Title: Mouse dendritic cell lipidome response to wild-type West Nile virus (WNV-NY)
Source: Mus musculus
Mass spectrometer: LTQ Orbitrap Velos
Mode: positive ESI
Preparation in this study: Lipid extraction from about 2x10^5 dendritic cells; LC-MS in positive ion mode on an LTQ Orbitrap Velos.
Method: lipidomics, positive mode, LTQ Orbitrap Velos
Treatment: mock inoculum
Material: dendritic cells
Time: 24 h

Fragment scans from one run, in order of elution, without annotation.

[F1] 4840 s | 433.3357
{"mz_values": [127.099,141.045,149.055,275.132,289.172,293.238,307.211,320.960,323.010,377.128],
 "intensity_values": [69,83,23,99,100,28,31,34,24,20]}

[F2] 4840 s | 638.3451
{"mz_values": [337.024,393.090,394.091,525.184,526.189,581.246,582.250],
 "intensity_values": [4,7,7,9,23,13,100]}

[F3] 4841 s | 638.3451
{"mz_values": [526.351,581.245,582.275,583.283,620.878,621.556],
 "intensity_values": [4,19,100,7,6,11]}

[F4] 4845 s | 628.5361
{"mz_values": [195.129,355.360,513.531,544.376,571.301,572.531,593.585,610.626,611.451,612.641],
 "intensity_values": [18,27,18,21,17,17,28,32,100,16]}

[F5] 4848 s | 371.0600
{"mz_values": [129.077,147.064,195.020,241.133,259.212,294.992,311.029,329.029,353.052,355.100],
 "intensity_values": [7,7,23,5,20,11,7,100,21,24]}

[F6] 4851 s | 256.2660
{"mz_values": [137.112,139.047,142.144,180.012,196.167,210.053,220.815,224.070,228.100,239.081],
 "intensity_values": [27,16,32,26,100,16,26,32,18,73]}

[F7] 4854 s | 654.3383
{"mz_values": [594.479,598.335,636.595,637.329],
 "intensity_values": [3,7,28,100]}

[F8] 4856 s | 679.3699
{"mz_values": [367.105,371.441,379.337,479.262,492.283,549.522,636.772,661.558,662.525,670.097],
 "intensity_values": [12,14,14,16,13,15,12,82,100,16]}

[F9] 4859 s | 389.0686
{"mz_values": [277.187,279.316,304.208,329.329,336.283,343.062,346.340,354.165,371.269,372.240],
 "intensity_values": [9,9,20,26,11,8,9,13,100,67]}

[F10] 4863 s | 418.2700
{"mz_values": [347.413,358.355,360.383,361.311,362.068,363.137,376.358,388.250,400.358,401.181],
 "intensity_values": [37,40,44,34,100,34,29,35,97,85]}

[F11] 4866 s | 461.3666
{"mz_values": [83.115,113.112,141.043,148.977,155.149,289.154,303.186,307.182,321.224,443.408],
 "intensity_values": [9,5,79,11,51,100,96,45,31,12]}

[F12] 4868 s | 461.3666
{"mz_values": [99.080,141.043,149.058,155.119,289.074,303.129,307.208,321.173,443.425,444.294],
 "intensity_values": [38,56,11,53,100,65,31,45,13,7]}

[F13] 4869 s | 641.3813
{"mz_values": [195.082,367.414,375.223,583.552,585.631,595.664,622.962,623.647,624.669,632.386],
 "intensity_values": [100,20,17,23,22,17,26,78,65,19]}

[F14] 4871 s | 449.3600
{"mz_values": [99.049,141.140,142.153,143.150,289.201,290.172,291.139,308.160,309.227,431.416],
 "intensity_values": [27,90,71,21,34,100,95,37,35,29]}

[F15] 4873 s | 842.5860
{"mz_values": [290.232,337.220,493.414,548.586,669.525,795.842,806.676,823.856,824.551,825.431],
 "intensity_values": [25,29,23,22,22,51,45,47,100,74]}

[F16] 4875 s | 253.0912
{"mz_values": [95.101,175.137,179.111,192.949,195.116,197.143,211.023,221.118,235.233,236.192],
 "intensity_values": [7,8,7,100,28,12,86,16,58,28]}

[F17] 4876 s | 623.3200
{"mz_values": [117.011,147.118,223.054,224.058,272.211,280.120,433.157,434.161,435.162,623.322],
 "intensity_values": [88,22,19,17,17,16,30,64,36,100]}

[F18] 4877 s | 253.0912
{"mz_values": [169.053,192.982,195.017,197.170,207.153,211.086,217.190,221.274,235.172,236.058],
 "intensity_values": [9,100,18,8,7,52,18,8,73,11]}

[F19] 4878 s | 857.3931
{"mz_values": [195.183,512.469,587.656,601.594,694.959,815.004,815.610,838.652,839.918,840.718],
 "intensity_values": [36,22,34,22,23,21,22,26,50,100]}

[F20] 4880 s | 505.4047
{"mz_values": [123.111,221.151,235.145,255.238,283.130,351.315,447.049,478.336,487.568,488.434],
 "intensity_values": [9,13,9,14,16,11,12,12,100,92]}

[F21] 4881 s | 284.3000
{"mz_values": [150.079,170.157,214.165,228.280,248.310,249.228,256.324,266.229,267.231,267.881],
 "intensity_values": [5,5,4,5,15,64,19,31,100,8]}

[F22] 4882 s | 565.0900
{"mz_values": [271.150,281.292,309.322,327.355,335.163,371.031,453.170,509.153,547.590,548.412],
 "intensity_values": [10,19,27,8,12,42,9,100,24,7]}

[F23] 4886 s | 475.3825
{"mz_values": [149.043,289.022,303.270,307.212,317.327,321.302,335.296,416.290,457.530,458.352],
 "intensity_values": [21,49,49,32,65,41,37,23,100,44]}

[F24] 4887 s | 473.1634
{"mz_values": [94.004,95.873,110.131,116.969,134.981,170.898,195.038,237.085,326.946,372.439],
 "intensity_values": [6,6,7,23,8,5,100,39,8,6]}

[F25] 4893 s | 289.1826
{"mz_values": [98.985,106.087,116.910,121.029,144.942,172.973,173.974,174.916,174.972,224.967],
 "intensity_values": [11,15,27,9,16,85,10,100,10,9]}

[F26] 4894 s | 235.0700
{"mz_values": [108.927,128.969,132.964,157.001,175.012,193.022,235.070],
 "intensity_values": [4,5,5,39,7,100,26]}

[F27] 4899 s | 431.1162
{"mz_values": [98.985,208.955,210.951,316.928,361.030,413.082],
 "intensity_values": [100,22,7,10,7,6]}

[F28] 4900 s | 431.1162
{"mz_values": [209.002,237.025,307.192,318.930,320.962,343.076,371.159,375.138,412.487,413.212],
 "intensity_values": [7,55,8,26,100,19,14,16,9,36]}

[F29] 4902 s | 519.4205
{"mz_values": [223.184,249.188,283.354,285.227,459.397,483.389,484.332,501.581,502.520,503.399],
 "intensity_values": [14,28,21,13,11,17,12,100,22,55]}

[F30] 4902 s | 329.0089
{"mz_values": [98.985,116.969,174.994,184.857,195.038,268.266,268.952],
 "intensity_values": [100,32,5,7,79,30,9]}

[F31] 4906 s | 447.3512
{"mz_values": [85.083,99.099,141.086,148.977,287.293,289.086,307.183],
 "intensity_values": [28,21,76,7,3,100,37]}

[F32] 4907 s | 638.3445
{"mz_values": [337.026,393.089,394.092,525.184,526.187,581.248,582.251],
 "intensity_values": [4,9,6,8,23,13,100]}

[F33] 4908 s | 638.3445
{"mz_values": [526.326,581.267,582.289,620.684,621.391],
 "intensity_values": [3,18,100,8,14]}

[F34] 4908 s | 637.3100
{"mz_values": [393.090,525.184,581.248,637.309],
 "intensity_values": [7,20,100,32]}

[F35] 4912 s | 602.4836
{"mz_values": [154.161,346.194,347.360,424.197,507.278,514.050,545.434,574.738,584.554,585.511],
 "intensity_values": [15,17,21,15,15,16,29,20,100,56]}

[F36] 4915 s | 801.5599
{"mz_values": [203.168,219.077,560.248,728.350,783.124,784.386],
 "intensity_values": [8,100,6,12,3,36]}

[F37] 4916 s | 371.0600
{"mz_values": [128.992,147.101,195.032,241.235,259.178,295.015,311.003,329.020,353.010,355.096],
 "intensity_values": [4,4,20,4,13,8,10,100,18,15]}

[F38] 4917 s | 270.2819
{"mz_values": [144.180,152.099,158.203,210.226,228.156,252.281,253.127],
 "intensity_values": [4,3,100,12,4,26,6]}

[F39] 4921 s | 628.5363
{"mz_values": [295.285,344.308,467.506,469.357,481.553,570.684,586.964,593.447,610.572,611.547],
 "intensity_values": [8,27,19,11,10,26,18,16,47,100]}

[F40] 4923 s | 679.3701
{"mz_values": [177.021,327.167,531.287,574.377,619.267,621.644,623.511,625.532,661.485,662.466],
 "intensity_values": [9,13,10,11,13,21,13,14,80,100]}

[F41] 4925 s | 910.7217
{"mz_values": [470.701,608.740,665.410,694.940,808.759,826.114,833.889,840.432,851.187,892.839],
 "intensity_values": [73,44,50,47,68,55,83,63,44,100]}

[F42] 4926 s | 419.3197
{"mz_values": [127.136,148.970,261.196,275.149,289.237,293.250,307.173,401.405,402.315,419.316],
 "intensity_values": [55,35,19,100,29,18,16,33,17,27]}

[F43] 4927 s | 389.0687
{"mz_values": [191.119,193.095,279.053,291.102,343.273,353.274,360.193,370.683,371.316,372.334],
 "intensity_values": [8,7,8,6,12,11,10,25,100,33]}

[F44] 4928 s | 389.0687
{"mz_values": [111.072,137.026,230.995,257.153,277.194,304.373,329.164,370.382,371.197,372.188],
 "intensity_values": [11,12,13,11,13,16,15,21,100,64]}

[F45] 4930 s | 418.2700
{"mz_values": [165.013,191.068,237.112,251.163,284.257,358.280,362.075,376.283,400.341,401.302],
 "intensity_values": [19,21,29,54,19,22,66,21,100,51]}

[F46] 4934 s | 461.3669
{"mz_values": [85.105,99.099,141.122,148.994,155.181,289.097,303.124,307.152,321.238,443.378],
 "intensity_values": [32,41,70,13,44,100,61,40,31,15]}

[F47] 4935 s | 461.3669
{"mz_values": [85.036,99.072,141.027,149.010,155.087,289.126,303.171,307.071,321.186,443.416],
 "intensity_values": [27,31,77,12,37,100,71,40,29,11]}

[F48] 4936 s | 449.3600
{"mz_values": [85.119,99.106,141.040,142.077,289.081,290.150,291.165,308.196,309.189,431.472],
 "intensity_values": [38,32,87,68,36,100,92,30,31,35]}

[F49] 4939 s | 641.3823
{"mz_values": [195.027,283.312,565.354,581.512,605.905,606.819,622.774,623.751,624.499,626.144],
 "intensity_values": [100,26,16,29,19,17,20,23,25,21]}

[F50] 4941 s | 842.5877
{"mz_values": [499.896,537.463,572.457,582.861,587.693,754.704,784.824,815.000,823.876,824.863],
 "intensity_values": [54,45,56,42,41,45,33,50,99,100]}

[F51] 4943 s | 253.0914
{"mz_values": [150.992,177.070,192.938,195.096,197.212,211.040,217.218,221.224,225.222,235.187],
 "intensity_values": [18,16,100,42,13,62,24,13,8,63]}

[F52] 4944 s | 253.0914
{"mz_values": [151.061,169.211,192.962,195.083,203.232,210.968,217.176,221.106,235.189,236.125],
 "intensity_values": [16,6,100,31,7,73,9,5,49,5]}

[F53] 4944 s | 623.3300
{"mz_values": [117.011,272.210,353.190,361.099,417.162,429.068,434.160,435.164,511.194,623.323],
 "intensity_values": [27,8,8,14,27,13,17,13,13,100]}

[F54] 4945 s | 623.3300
{"mz_values": [336.261,337.178,361.195,417.191,434.300,510.300,511.215,566.371,567.335,605.601],
 "intensity_values": [10,7,14,100,6,13,24,14,75,7]}

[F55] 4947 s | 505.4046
{"mz_values": [235.166,283.200,421.472,431.661,445.342,459.451,487.423,488.331,489.270,505.398],
 "intensity_values": [16,12,9,10,15,8,77,100,8,62]}

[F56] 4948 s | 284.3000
{"mz_values": [142.127,158.160,170.191,186.231,214.214,224.197,248.288,249.211,266.202,267.208],
 "intensity_values": [4,16,4,4,4,3,16,34,37,100]}

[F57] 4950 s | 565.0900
{"mz_values": [241.102,271.188,281.319,309.379,327.300,335.199,371.023,509.139,547.524,548.432],
 "intensity_values": [6,9,19,18,7,15,72,100,30,15]}

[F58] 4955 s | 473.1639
{"mz_values": [116.969,134.979,195.037,203.083,228.993,237.085,242.141,304.709,305.774,413.143],
 "intensity_values": [20,6,100,6,5,37,5,5,7,5]}

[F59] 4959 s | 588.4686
{"mz_values": [142.115,441.014,511.392,516.470,528.313,543.264,552.267,553.429,570.581,571.565],
 "intensity_values": [49,15,13,13,30,12,12,17,55,100]}

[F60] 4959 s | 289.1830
{"mz_values": [106.087,116.910,125.001,144.943,172.973,174.916,174.973,190.983,224.967,229.035],
 "intensity_values": [13,12,10,11,100,82,8,9,9,24]}

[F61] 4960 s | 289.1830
{"mz_values": [89.102,191.202,219.166,229.035,230.030,231.101,233.261,243.202,247.232,271.277],
 "intensity_values": [15,9,14,100,14,9,11,14,18,100]}

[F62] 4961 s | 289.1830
{"mz_values": [106.106,124.837,219.233,228.069,229.062,230.013,232.281,233.107,271.127,272.034],
 "intensity_values": [17,9,13,11,53,27,9,9,100,19]}

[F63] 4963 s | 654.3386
{"mz_values": [311.271,485.038,594.549,598.359,635.641,636.643,637.396],
 "intensity_values": [3,4,3,5,5,19,100]}

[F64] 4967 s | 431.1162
{"mz_values": [98.985,208.955,210.952,316.927,361.029,413.080],
 "intensity_values": [100,25,10,13,6,5]}

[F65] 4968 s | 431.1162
{"mz_values": [208.994,237.106,318.947,320.937,321.943,343.047,371.199,375.180,413.263,414.238],
 "intensity_values": [15,86,36,100,10,13,14,17,46,10]}

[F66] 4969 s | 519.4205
{"mz_values": [217.137,241.284,311.352,313.145,459.355,460.427,501.455,502.565,503.466,511.393],
 "intensity_values": [22,11,20,11,17,13,100,55,19,21]}

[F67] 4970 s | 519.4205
{"mz_values": [205.175,269.169,311.318,401.338,461.169,476.255,490.269,501.439,502.334,503.373],
 "intensity_values": [24,24,25,21,35,25,23,98,100,78]}

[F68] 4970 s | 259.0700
{"mz_values": [108.041,114.915,156.962,175.114,217.020,233.919,259.068],
 "intensity_values": [1,2,3,1,5,1,100]}

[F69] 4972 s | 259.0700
{"mz_values": [135.169,149.170,163.162,175.114,179.103,199.103,200.792,203.218,227.196,241.239],
 "intensity_values": [15,11,18,14,12,31,26,11,32,100]}

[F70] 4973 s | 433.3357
{"mz_values": [98.985,121.067,149.025,155.015,206.086,210.951,244.999,255.201,377.098,427.145],
 "intensity_values": [66,5,100,4,4,14,7,4,9,4]}

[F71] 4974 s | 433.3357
{"mz_values": [85.081,127.062,141.094,149.034,275.029,289.236,293.134,307.128,320.881,322.938],
 "intensity_values": [36,48,48,20,100,82,18,22,38,20]}

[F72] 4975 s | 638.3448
{"mz_values": [393.089,394.092,525.184,526.187,581.249,582.251],
 "intensity_values": [8,7,10,27,12,100]}

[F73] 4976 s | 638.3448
{"mz_values": [526.308,581.300,582.282,583.229,620.600,621.464],
 "intensity_values": [7,24,100,9,6,19]}

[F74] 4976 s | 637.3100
{"mz_values": [393.090,525.184,581.248,637.309],
 "intensity_values": [6,23,100,31]}

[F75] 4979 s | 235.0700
{"mz_values": [108.927,116.969,128.969,132.964,157.001,175.011,193.022,235.070],
 "intensity_values": [6,4,4,6,39,7,100,28]}

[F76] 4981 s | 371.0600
{"mz_values": [116.969,159.016,195.038,268.952,311.000,329.010,353.047,371.058],
 "intensity_values": [13,3,100,8,11,15,5,8]}

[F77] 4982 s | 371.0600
{"mz_values": [129.058,195.050,241.218,259.195,269.006,295.013,311.007,329.016,353.088,355.091],
 "intensity_values": [3,22,3,12,3,14,9,100,16,13]}

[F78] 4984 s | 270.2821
{"mz_values": [97.124,172.205,182.183,195.056,210.254,212.163,228.218,236.849,252.188,253.157],
 "intensity_values": [9,14,9,7,28,17,21,9,100,41]}

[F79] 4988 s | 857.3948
{"mz_values": [565.469,598.510,601.533,795.741,798.139,799.952,822.811,838.816,839.854,848.993],
 "intensity_values": [27,21,29,21,22,30,21,44,100,21]}

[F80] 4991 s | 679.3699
{"mz_values": [157.107,342.996,405.185,462.233,515.224,619.598,621.536,661.578,662.490,663.215],
 "intensity_values": [12,12,11,9,9,14,20,41,100,13]}

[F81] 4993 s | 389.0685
{"mz_values": [105.040,276.775,304.272,331.240,333.087,353.268,354.242,357.310,371.271,372.179],
 "intensity_values": [8,7,8,15,14,8,9,10,100,54]}

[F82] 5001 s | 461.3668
{"mz_values": [85.115,99.110,141.052,149.005,155.099,289.075,303.085,307.144,321.161,443.404],
 "intensity_values": [38,52,86,17,71,100,97,67,54,22]}

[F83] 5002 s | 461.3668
{"mz_values": [99.077,141.061,149.042,155.140,289.114,303.110,307.239,321.246,443.378,444.401],
 "intensity_values": [39,58,10,49,100,52,42,21,6,5]}

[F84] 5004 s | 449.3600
{"mz_values": [85.071,99.130,141.092,142.059,289.132,290.141,291.122,308.208,309.156,431.355],
 "intensity_values": [26,30,71,66,36,99,100,30,33,28]}

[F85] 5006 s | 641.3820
{"mz_values": [194.972,267.144,283.313,580.988,584.309,604.729,607.660,614.294,623.553,624.498],
 "intensity_values": [100,20,43,24,19,21,14,14,68,62]}

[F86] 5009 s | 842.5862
{"mz_values": [361.373,380.342,393.179,561.151,586.406,587.511,781.677,824.856,825.728,833.730],
 "intensity_values": [62,51,49,64,50,84,66,100,81,55]}

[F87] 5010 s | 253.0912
{"mz_values": [151.084,175.084,177.068,192.999,195.116,207.243,210.966,217.220,221.159,235.235],
 "intensity_values": [15,12,12,100,36,11,86,11,13,67]}

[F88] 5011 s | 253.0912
{"mz_values": [151.150,175.111,177.041,192.946,195.104,197.244,211.016,217.183,235.142,236.167],
 "intensity_values": [5,6,15,100,29,6,69,10,58,6]}

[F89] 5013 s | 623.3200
{"mz_values": [272.245,336.263,361.101,417.124,428.920,435.259,510.255,511.185,566.360,567.259],
 "intensity_values": [11,7,17,100,7,7,14,32,21,66]}

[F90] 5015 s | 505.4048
{"mz_values": [227.193,283.179,331.339,445.374,447.404,478.374,487.538,488.311,489.225,497.102],
 "intensity_values": [12,12,10,22,14,20,94,100,15,16]}

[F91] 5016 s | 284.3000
{"mz_values": [88.088,158.107,172.077,200.205,247.240,248.290,249.220,256.238,266.259,267.253],
 "intensity_values": [4,26,3,5,7,11,43,22,21,100]}

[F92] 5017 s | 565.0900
{"mz_values": [215.211,281.324,309.247,335.199,371.080,453.176,509.187,546.746,547.734,548.488],
 "intensity_values": [9,14,23,28,82,12,100,8,25,16]}

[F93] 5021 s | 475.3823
{"mz_values": [113.120,141.127,155.196,289.132,303.108,307.303,415.299,419.266,457.347,458.267],
 "intensity_values": [36,66,31,84,41,37,43,100,92,42]}

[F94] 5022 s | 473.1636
{"mz_values": [116.969,128.860,173.095,195.037,215.266,237.086,237.216,405.047,422.973,454.670],
 "intensity_values": [24,6,5,100,5,33,5,5,5,6]}

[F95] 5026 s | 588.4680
{"mz_values": [142.084,309.219,381.304,461.504,490.447,528.706,533.201,552.258,570.576,571.489],
 "intensity_values": [43,21,14,11,11,23,13,14,100,90]}

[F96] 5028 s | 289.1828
{"mz_values": [98.984,106.088,116.910,121.030,125.001,162.975,172.973,173.975,174.916,175.933],
 "intensity_values": [9,12,26,9,9,16,68,8,100,10]}

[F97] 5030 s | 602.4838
{"mz_values": [156.096,226.149,346.198,429.449,467.757,542.515,567.583,574.351,584.428,585.506],
 "intensity_values": [40,23,49,17,27,20,41,18,100,74]}

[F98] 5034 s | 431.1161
{"mz_values": [98.985,195.039,208.955,210.952,316.928,361.029,413.077],
 "intensity_values": [100,4,25,11,7,4,3]}

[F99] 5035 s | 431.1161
{"mz_values": [209.052,237.036,285.246,311.293,318.928,320.896,343.087,375.276,395.418,413.132],
 "intensity_values": [15,83,7,6,53,100,17,22,7,45]}

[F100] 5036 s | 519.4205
{"mz_values": [241.251,267.107,283.267,293.295,393.397,459.401,461.506,501.532,502.385,503.236],
 "intensity_values": [17,14,17,19,16,17,18,100,69,73]}
